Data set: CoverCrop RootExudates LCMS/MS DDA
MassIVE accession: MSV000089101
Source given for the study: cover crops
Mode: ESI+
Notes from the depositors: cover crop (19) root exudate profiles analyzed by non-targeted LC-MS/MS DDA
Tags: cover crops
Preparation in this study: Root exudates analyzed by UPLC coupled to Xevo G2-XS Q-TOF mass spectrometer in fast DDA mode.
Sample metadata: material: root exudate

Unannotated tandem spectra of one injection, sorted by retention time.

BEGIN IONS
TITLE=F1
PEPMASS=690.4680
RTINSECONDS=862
279.0900 35
301.1903 37
338.1258 47
388.2370 41
445.2790 55
473.3440 41
489.1954 61
521.3891 39
555.0060 51
589.9485 41
622.4120 45
649.4346 39
664.0153 100
679.4420 35
END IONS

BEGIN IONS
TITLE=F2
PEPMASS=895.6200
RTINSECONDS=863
118.1012 12
221.0816 5
291.2363 13
312.2525 4
314.2567 4
356.0872 7
529.8937 4
750.4890 4
769.4834 4
779.4750 6
824.5835 6
849.4990 6
850.7076 4
874.1252 5
878.5338 4
895.6161 100
END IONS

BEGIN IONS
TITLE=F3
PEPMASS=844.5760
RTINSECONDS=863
101.0946 4
115.0830 4
295.1051 4
436.1918 5
453.8123 4
460.6884 4
532.0331 5
585.4365 4
617.9012 4
619.4103 4
636.9401 6
641.4902 7
717.4572 5
761.9948 6
801.5943 13
817.5414 4
817.6396 11
844.5853 100
END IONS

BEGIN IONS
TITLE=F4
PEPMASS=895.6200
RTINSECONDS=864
224.8079 9
300.2277 3
402.3101 3
438.3730 3
465.4359 3
487.8240 5
539.4362 4
718.2879 3
719.4911 3
727.6052 3
731.5649 4
825.5654 3
847.3853 4
848.5892 11
872.5869 6
892.8984 4
895.6144 100
END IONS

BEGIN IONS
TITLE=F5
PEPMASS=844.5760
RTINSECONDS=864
104.0072 19
115.0753 15
123.9469 17
221.0800 15
232.1302 18
262.1853 16
413.0679 14
447.2936 16
527.3195 13
561.3594 16
599.4414 13
654.0922 21
675.0084 13
684.4215 11
762.8717 15
799.7291 14
834.6050 15
844.5648 100
END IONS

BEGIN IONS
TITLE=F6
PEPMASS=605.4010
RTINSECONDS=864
80.9450 6
117.0918 9
197.0876 7
214.1534 8
307.1953 6
351.1518 6
351.2605 6
545.5128 7
588.5358 6
605.4061 100
END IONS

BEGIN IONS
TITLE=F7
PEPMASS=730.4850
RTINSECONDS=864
223.1380 100
302.6746 45
310.2751 45
347.7956 77
471.3403 66
529.4247 52
563.8682 89
634.4137 45
719.9830 50
END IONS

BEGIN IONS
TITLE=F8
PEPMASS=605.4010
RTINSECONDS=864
117.0908 41
200.1285 100
296.1952 37
389.2475 49
407.2599 37
560.3742 41
565.4091 41
END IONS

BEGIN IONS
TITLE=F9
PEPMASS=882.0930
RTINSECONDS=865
157.0987 6
181.0465 6
309.2371 7
318.1121 6
367.2653 5
413.3445 6
511.4167 8
546.4232 5
565.4133 6
618.9378 7
755.4617 6
793.6552 5
795.5334 5
860.6066 5
867.3784 5
876.6444 5
882.0876 100
END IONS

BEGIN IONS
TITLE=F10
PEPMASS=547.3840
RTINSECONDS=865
71.0810 5
85.1007 5
100.1123 6
109.0949 5
128.9652 5
155.1734 5
173.0891 5
193.0114 5
194.0212 6
235.0919 5
303.2668 9
305.1409 100
322.3823 5
455.3001 7
457.2542 5
465.4057 7
509.2733 5
END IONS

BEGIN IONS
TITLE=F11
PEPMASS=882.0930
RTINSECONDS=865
108.0872 5
117.0936 12
275.7159 6
331.2411 6
386.8018 8
415.8183 5
450.2272 6
582.4256 6
594.0124 7
688.9540 22
798.6437 11
841.4899 7
847.2422 6
859.9244 8
866.0963 6
871.6396 6
871.7410 6
882.0864 100
END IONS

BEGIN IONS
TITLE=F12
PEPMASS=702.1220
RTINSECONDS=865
87.0791 9
113.1341 10
133.0892 11
193.0686 12
226.9676 8
289.2410 10
367.4078 9
373.2448 11
457.3795 12
476.2939 8
486.2537 11
491.3211 9
503.2970 9
539.2838 18
541.3273 10
618.9599 11
673.7997 13
702.1322 100
END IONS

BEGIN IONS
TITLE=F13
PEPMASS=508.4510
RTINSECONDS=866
96.9320 9
100.0659 3
100.0749 12
111.0501 4
128.0696 35
129.0527 5
182.1592 16
210.1491 100
211.1561 7
223.1015 4
228.1647 5
242.1437 5
252.1723 4
263.1719 5
409.1919 5
439.0860 6
467.3179 8
469.3492 4
END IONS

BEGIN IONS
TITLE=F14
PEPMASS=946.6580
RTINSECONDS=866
215.1395 6
540.4620 7
590.2152 5
676.5086 5
711.5945 7
864.9670 6
919.7093 5
946.6644 100
END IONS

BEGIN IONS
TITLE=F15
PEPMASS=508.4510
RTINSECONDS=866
100.0750 7
100.1089 3
111.0449 6
128.0713 44
128.0817 20
182.1527 15
182.1664 4
205.0385 3
210.1489 100
211.1444 6
211.1618 6
271.2726 4
389.2494 3
END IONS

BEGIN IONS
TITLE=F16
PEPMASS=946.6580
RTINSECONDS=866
100.1106 5
245.0704 4
330.1536 4
536.8531 4
605.5581 10
872.3257 4
938.5784 5
946.6608 100
END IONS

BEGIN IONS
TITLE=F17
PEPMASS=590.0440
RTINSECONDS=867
241.0613 66
394.3090 100
477.1218 63
506.3543 68
529.3760 71
549.4242 98
579.2189 66
END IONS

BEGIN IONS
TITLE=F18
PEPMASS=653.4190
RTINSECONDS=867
233.1493 47
236.1437 87
240.1358 63
369.2014 95
387.2540 61
411.2064 79
441.2650 50
465.1316 50
467.8189 71
551.3223 100
569.3995 71
626.2206 63
END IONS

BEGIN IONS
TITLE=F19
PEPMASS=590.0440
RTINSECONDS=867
215.1452 46
313.2188 100
467.2253 46
586.7766 95
END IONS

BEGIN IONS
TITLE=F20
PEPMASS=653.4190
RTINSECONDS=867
229.1945 38
242.1962 40
280.3492 38
284.2199 38
357.1420 48
376.1875 50
392.2627 40
407.2164 42
535.7336 42
569.1776 42
575.2872 42
588.4085 100
608.3749 44
608.4249 40
609.3770 69
635.3769 54
637.5665 52
END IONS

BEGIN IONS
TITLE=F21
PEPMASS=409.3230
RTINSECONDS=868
81.0760 96
83.0880 42
107.0604 38
109.1056 62
133.0796 44
135.1147 35
233.1555 35
243.1013 40
254.2239 35
270.2004 46
273.2578 35
328.1696 38
392.1696 100
END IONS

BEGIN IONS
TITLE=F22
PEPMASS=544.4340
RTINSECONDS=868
96.9250 66
133.0857 52
181.9920 89
250.0094 48
347.1253 100
367.2403 50
460.9021 41
487.2390 59
544.4293 45
END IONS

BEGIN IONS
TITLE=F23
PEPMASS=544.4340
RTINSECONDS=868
133.0858 47
163.0372 53
239.1495 100
317.1523 40
330.0544 42
340.3268 64
356.1774 49
374.1281 44
377.1788 62
399.2653 53
400.1237 40
408.9971 44
503.4086 58
END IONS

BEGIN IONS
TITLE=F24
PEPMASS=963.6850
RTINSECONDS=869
115.0836 8
222.1244 19
302.0175 3
349.2617 3
569.3362 3
601.5417 4
651.7918 4
657.4995 3
832.6262 4
838.1826 4
882.7387 3
883.7972 4
903.5516 4
931.0856 4
935.9412 3
941.8446 4
957.6225 3
963.6796 100
END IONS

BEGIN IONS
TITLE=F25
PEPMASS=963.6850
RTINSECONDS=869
203.1272 5
243.2115 9
298.2528 4
463.2977 5
507.3530 4
697.8127 5
733.3469 4
891.6003 5
906.2562 5
948.1228 5
963.6712 100
END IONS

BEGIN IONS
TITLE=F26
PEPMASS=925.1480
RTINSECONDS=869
108.9489 11
159.1425 5
371.1102 7
670.1478 9
719.4802 5
725.4951 6
729.1404 6
781.5874 5
875.2333 9
884.9151 6
905.8860 6
908.6968 7
925.1392 100
END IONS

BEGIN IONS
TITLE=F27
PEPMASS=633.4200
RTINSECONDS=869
233.2115 23
285.2556 31
340.1791 20
377.2684 17
516.1175 19
519.4209 28
520.5807 22
575.4106 19
600.5187 54
633.4131 100
END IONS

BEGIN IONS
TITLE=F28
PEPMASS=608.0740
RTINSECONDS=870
115.0757 51
118.1015 60
186.1195 60
210.1007 100
247.0024 60
247.1749 69
275.2794 51
308.1307 86
309.1223 51
352.3011 69
433.3638 51
433.6876 69
438.8000 60
465.3223 57
481.2982 57
516.8461 54
529.6129 66
592.4359 80
END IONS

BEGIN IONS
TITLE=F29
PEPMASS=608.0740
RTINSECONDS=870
81.0303 56
184.1078 43
186.1279 33
227.1111 37
323.2142 41
352.1852 41
353.0893 48
366.3066 37
384.3251 100
438.0525 63
460.9291 56
497.2063 56
524.3397 41
526.9441 37
527.4425 65
537.3044 33
551.3257 54
567.4583 56
END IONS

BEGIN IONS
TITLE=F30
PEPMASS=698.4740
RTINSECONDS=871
127.1505 2
151.0876 4
397.8866 2
511.3919 3
556.4692 3
613.8987 2
619.0690 4
633.9233 2
635.4203 2
636.5931 2
681.5990 4
698.4817 100
END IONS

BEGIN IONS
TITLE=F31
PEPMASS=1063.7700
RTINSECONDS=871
551.6771 37
669.9173 100
716.6475 44
779.5295 33
856.1184 61
905.6556 35
END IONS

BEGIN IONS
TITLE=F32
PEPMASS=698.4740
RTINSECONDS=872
175.1318 60
221.2738 57
233.0807 65
233.1716 92
279.1051 100
416.2614 50
422.7730 60
427.2363 70
449.2640 50
458.8325 65
553.0842 77
569.4371 52
638.3495 52
641.4816 60
644.5886 52
669.4582 52
669.9453 57
690.9924 67
END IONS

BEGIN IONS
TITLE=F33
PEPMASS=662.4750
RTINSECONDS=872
140.0355 84
153.1294 29
207.1391 17
240.8559 17
331.1966 16
360.2415 31
387.2446 16
389.8503 29
405.2796 19
495.2613 42
523.4810 44
545.4490 35
551.3252 28
551.3403 100
599.5504 17
600.1440 17
607.3925 18
621.2516 21
END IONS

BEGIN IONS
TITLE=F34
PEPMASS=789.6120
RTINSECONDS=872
147.1140 10
177.0940 5
239.1308 12
390.2694 5
493.3755 5
516.3607 4
519.3622 4
521.4771 7
552.2977 5
636.5983 5
664.9468 9
708.9491 4
714.4853 6
728.9844 5
729.4664 5
760.8235 5
772.4378 5
789.6230 100
END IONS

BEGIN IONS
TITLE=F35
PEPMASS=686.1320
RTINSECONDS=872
129.0668 61
173.1132 53
192.9527 47
298.1122 83
350.1767 51
357.0690 57
373.2394 67
409.7658 59
446.7835 49
451.2989 49
467.3004 100
505.3412 43
517.0573 51
524.4866 67
541.3270 47
561.5190 49
634.9108 67
684.2164 53
END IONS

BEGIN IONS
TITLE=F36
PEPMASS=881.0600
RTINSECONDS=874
117.0920 72
186.1210 44
281.1903 33
311.3313 100
445.2883 59
449.3854 37
472.4183 35
473.3513 33
547.6418 43
643.4484 43
664.2790 80
681.5453 48
691.3679 41
879.3748 33
END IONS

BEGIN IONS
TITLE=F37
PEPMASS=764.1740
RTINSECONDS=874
101.0761 10
175.1427 7
347.2070 7
407.1413 7
425.3081 8
496.3269 6
498.1621 6
555.3542 13
583.3848 7
716.4995 6
717.4709 10
723.4954 100
724.4868 13
736.4916 29
736.8477 10
737.4993 9
746.4571 7
764.1668 10
END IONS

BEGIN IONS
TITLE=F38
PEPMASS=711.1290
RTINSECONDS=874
85.0648 37
174.1633 35
175.1366 42
178.1218 58
219.0676 34
279.2375 79
315.1927 29
335.1945 52
439.3438 39
457.1323 29
474.4376 35
534.3731 81
586.9186 100
694.6107 32
END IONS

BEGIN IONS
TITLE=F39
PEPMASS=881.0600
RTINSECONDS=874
127.1496 49
158.9640 39
255.1172 45
317.2430 65
352.2199 35
570.5394 35
590.0563 35
590.0927 92
603.4777 35
608.5336 39
637.4269 39
644.4598 43
671.9052 39
781.7904 39
797.5784 100
798.9253 49
808.6309 41
835.7024 45
END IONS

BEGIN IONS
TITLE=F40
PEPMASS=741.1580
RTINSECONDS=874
254.2041 7
256.2777 5
281.0988 7
291.2161 5
405.3299 5
428.1826 6
458.3025 8
468.3547 6
503.1254 26
533.1845 6
609.4130 13
652.4576 6
685.3882 6
714.4639 5
741.1575 100
END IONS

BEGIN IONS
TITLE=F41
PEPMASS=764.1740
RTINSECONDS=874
238.8286 5
339.2203 6
404.8426 5
433.2686 5
492.3407 7
549.1844 5
600.0838 9
723.4678 8
723.5074 100
724.4827 24
724.5117 23
724.5270 10
736.5052 8
741.1724 5
END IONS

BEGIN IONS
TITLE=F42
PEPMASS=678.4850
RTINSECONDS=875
74.0997 31
227.1906 35
257.1880 66
296.2637 100
335.8783 29
344.9899 28
352.9651 28
359.9145 31
380.3854 34
546.4558 65
546.4789 29
619.4783 32
623.3603 55
633.5081 32
633.5752 35
650.3758 42
661.3920 28
END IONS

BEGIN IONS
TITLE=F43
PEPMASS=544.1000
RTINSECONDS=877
74.0992 100
239.2314 39
292.1596 37
308.8391 51
457.2855 53
458.9900 49
463.1919 55
469.9041 41
481.9219 51
497.2916 49
527.3731 41
END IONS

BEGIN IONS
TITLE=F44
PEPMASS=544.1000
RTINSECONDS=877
94.0710 63
111.0296 100
201.1106 66
273.1180 63
335.3335 68
END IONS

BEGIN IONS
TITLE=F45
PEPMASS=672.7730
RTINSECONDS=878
137.1326 5
187.1285 4
223.1412 4
257.0853 5
349.2000 4
455.3524 4
533.2948 5
551.5847 5
561.5229 4
605.7012 4
632.9781 4
640.3719 15
659.3245 6
672.7820 100
END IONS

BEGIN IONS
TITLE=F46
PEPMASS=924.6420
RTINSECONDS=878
115.0765 6
225.0739 8
299.1450 7
430.8914 6
586.5349 9
636.5846 6
671.6788 6
753.5621 7
780.1036 7
924.6396 100
END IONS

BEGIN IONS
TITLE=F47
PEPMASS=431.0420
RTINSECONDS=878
73.0444 8
73.0483 4
74.0455 5
189.0503 5
217.1097 5
226.0455 4
267.2138 3
326.9663 100
327.9510 4
327.9694 11
341.0125 4
341.9917 3
391.1455 6
399.0007 4
400.0241 4
400.9850 4
415.0233 4
415.0412 18
END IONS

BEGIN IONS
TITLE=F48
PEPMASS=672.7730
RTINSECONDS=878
137.0911 90
193.2009 70
227.1198 63
267.0557 77
318.9500 63
397.1969 73
399.2839 63
440.1791 100
462.9521 80
491.2621 63
527.3329 73
536.9480 67
613.3094 100
646.3752 63
655.7062 83
END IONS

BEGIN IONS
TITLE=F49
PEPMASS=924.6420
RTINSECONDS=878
447.1150 69
524.8851 69
609.3949 92
623.2081 69
710.7989 77
841.6641 100
851.2880 77
862.6086 69
END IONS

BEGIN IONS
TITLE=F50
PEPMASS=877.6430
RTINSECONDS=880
297.2054 7
369.3146 7
690.4896 8
693.1249 10
719.1687 10
831.5723 7
863.5467 9
877.6451 100
END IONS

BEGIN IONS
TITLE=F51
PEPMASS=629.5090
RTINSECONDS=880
133.0886 39
213.0107 43
221.1242 43
343.3375 35
373.3030 100
374.2794 37
446.6937 51
490.2123 35
END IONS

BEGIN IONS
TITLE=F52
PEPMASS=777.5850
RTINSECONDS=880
177.1093 4
313.0612 7
371.2687 5
439.0301 4
571.4116 10
577.6163 4
590.4652 4
609.7396 4
634.2742 4
679.8564 7
742.6731 8
758.9969 5
777.5893 100
END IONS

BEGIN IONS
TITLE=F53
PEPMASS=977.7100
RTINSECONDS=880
201.1255 100
401.0984 38
441.8784 38
468.9991 38
677.4543 44
739.6000 50
820.0570 71
886.7354 54
923.1790 38
972.6456 38
END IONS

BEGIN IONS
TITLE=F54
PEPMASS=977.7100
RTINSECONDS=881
178.9531 42
230.2530 40
289.6947 47
307.1913 51
377.2669 49
497.1589 64
505.3501 44
666.7049 100
695.1954 58
778.5173 40
807.5781 44
902.6307 53
913.7510 44
960.3711 42
END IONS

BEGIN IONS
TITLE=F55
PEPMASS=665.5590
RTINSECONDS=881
104.1131 100
108.0827 41
113.1099 41
177.0151 43
264.1016 43
271.0118 46
355.0772 35
387.1184 33
389.2153 44
444.1846 44
477.2959 35
609.4282 43
610.0868 37
610.4072 54
624.3657 37
645.4139 54
END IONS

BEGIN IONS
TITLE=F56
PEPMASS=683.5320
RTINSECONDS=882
74.0936 29
80.9560 33
161.1257 29
161.1349 40
281.1816 46
416.1362 38
429.0863 100
430.0978 30
471.1490 29
541.4167 44
559.4266 38
575.9175 56
639.3783 46
662.7720 38
667.1803 30
END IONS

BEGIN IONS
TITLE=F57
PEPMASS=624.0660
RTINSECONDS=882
107.9683 100
140.1035 30
145.0858 39
277.2871 34
284.2744 67
358.3597 36
447.2808 41
448.1394 30
522.5303 39
563.2112 49
596.4008 33
622.4135 31
624.0753 85
END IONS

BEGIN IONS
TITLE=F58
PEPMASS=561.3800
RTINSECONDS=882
193.0860 30
284.8734 25
347.9287 36
390.3811 40
439.8168 27
442.2382 47
478.8835 100
480.8442 25
520.4462 29
END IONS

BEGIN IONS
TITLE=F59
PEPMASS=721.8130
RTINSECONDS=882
196.1420 10
301.0732 8
341.3537 12
397.2749 11
411.2915 8
425.7904 8
444.1848 9
493.3869 10
494.4998 10
506.3670 14
610.0814 9
676.3856 9
679.4655 9
687.5654 8
704.6031 9
721.8125 100
END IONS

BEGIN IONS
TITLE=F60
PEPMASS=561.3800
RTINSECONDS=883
109.9730 45
191.0810 36
231.0251 36
263.0756 65
303.2054 53
409.4374 36
412.9501 33
421.1432 100
439.8185 36
455.0643 36
461.3894 73
477.4450 38
END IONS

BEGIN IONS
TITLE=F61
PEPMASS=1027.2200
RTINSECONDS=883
74.0906 9
698.5168 13
749.5142 8
873.6002 15
886.2239 8
908.3882 23
995.3524 11
1009.7311 11
1027.2115 100
END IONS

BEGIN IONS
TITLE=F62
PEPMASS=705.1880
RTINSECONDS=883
233.1750 10
278.1924 5
281.0495 6
291.1365 5
344.1064 5
376.1013 5
418.4349 5
430.7584 4
435.0836 4
435.2791 5
496.8281 9
632.6827 4
665.5059 7
670.5704 6
670.9607 4
678.4763 5
682.4305 8
705.1912 100
END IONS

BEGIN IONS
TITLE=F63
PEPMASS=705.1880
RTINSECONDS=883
115.0765 5
163.0174 6
183.0660 4
186.1212 4
223.1367 5
245.1606 5
247.1619 5
269.1824 5
337.1364 6
356.9858 4
410.2556 4
493.2507 6
536.1728 14
557.5315 4
569.3727 7
612.8903 5
663.4517 9
705.1958 100
END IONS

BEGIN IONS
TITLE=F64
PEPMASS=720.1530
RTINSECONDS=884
282.1996 54
283.1801 48
291.1797 100
303.0759 46
320.1590 42
377.2497 44
438.2902 35
460.7819 35
491.3004 48
549.3333 37
591.7753 65
607.4111 37
680.5137 46
692.1351 40
692.7762 65
693.1310 40
END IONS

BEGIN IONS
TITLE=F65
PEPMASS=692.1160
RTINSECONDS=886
80.9407 49
155.1891 49
186.0780 54
255.2330 57
270.1544 100
441.1131 49
441.3108 49
476.3028 49
539.4399 76
546.7089 51
609.4601 49
684.1218 49
END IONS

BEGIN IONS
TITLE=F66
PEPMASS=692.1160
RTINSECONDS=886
151.1482 29
157.0972 23
165.0863 28
228.2290 20
299.2501 20
382.9362 28
418.9672 20
427.3618 31
456.0063 27
532.4685 20
539.4692 20
546.4267 21
651.9476 23
692.1119 100
END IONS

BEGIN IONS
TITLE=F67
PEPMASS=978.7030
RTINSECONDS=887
303.2283 3
412.2367 3
494.9058 3
503.1038 3
523.0543 7
634.0189 6
666.4673 3
726.0405 4
790.5311 7
793.8224 3
888.6111 4
894.5944 4
895.5942 4
961.8408 3
978.6999 100
END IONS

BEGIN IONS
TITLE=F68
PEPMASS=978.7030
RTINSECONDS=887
59.0462 5
432.2630 4
519.4368 7
656.6011 5
668.5752 5
683.3035 5
712.7835 9
723.8574 6
740.8846 5
747.4738 5
757.2724 5
764.1918 7
915.6599 4
927.6086 5
938.9489 4
978.7090 100
END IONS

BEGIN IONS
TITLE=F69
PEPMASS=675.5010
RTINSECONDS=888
219.1161 44
237.1458 42
258.0857 40
319.1491 58
320.0772 50
354.3326 58
365.9166 92
373.1688 46
475.3436 63
551.2228 38
629.4786 100
634.4219 44
657.9553 63
END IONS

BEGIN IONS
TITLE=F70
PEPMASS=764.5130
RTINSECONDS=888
156.0939 7
281.0568 6
282.2617 4
297.0298 6
351.8878 5
375.7253 5
387.9063 8
416.2687 6
430.7740 5
431.0910 6
510.1728 6
520.8008 6
577.6772 4
612.0393 8
613.0020 6
663.3824 4
719.4803 4
764.5192 100
END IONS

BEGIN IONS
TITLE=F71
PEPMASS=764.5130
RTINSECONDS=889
81.0307 6
255.0301 8
369.3752 5
465.3482 5
526.7348 11
553.1642 8
612.3858 7
621.4339 5
688.4742 11
715.4434 5
719.4601 4
723.6011 6
728.5164 5
740.4860 4
746.1852 8
751.2369 6
764.5153 100
END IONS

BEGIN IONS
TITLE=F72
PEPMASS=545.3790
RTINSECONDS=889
248.1376 57
315.0383 60
319.1437 45
337.1533 38
377.2791 38
403.2511 40
441.0100 38
463.1882 100
502.4226 51
506.6666 49
END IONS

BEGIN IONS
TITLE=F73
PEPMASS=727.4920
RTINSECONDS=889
186.1298 100
200.0447 33
215.0670 39
219.1736 31
250.9486 33
262.1786 31
349.8874 36
473.8665 66
485.3717 45
613.4438 43
621.3965 34
630.2639 40
651.5588 36
665.5552 31
673.3416 40
687.5511 40
687.5745 52
698.3739 51
END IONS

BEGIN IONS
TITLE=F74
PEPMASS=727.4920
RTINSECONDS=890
115.0739 97
208.1156 61
231.7362 87
323.1494 65
373.8884 77
377.2735 81
388.3287 77
448.3145 100
541.3831 68
559.3673 65
563.3766 68
566.5280 68
648.4453 68
686.4319 65
686.4725 77
687.4351 74
708.4293 65
724.6144 65
END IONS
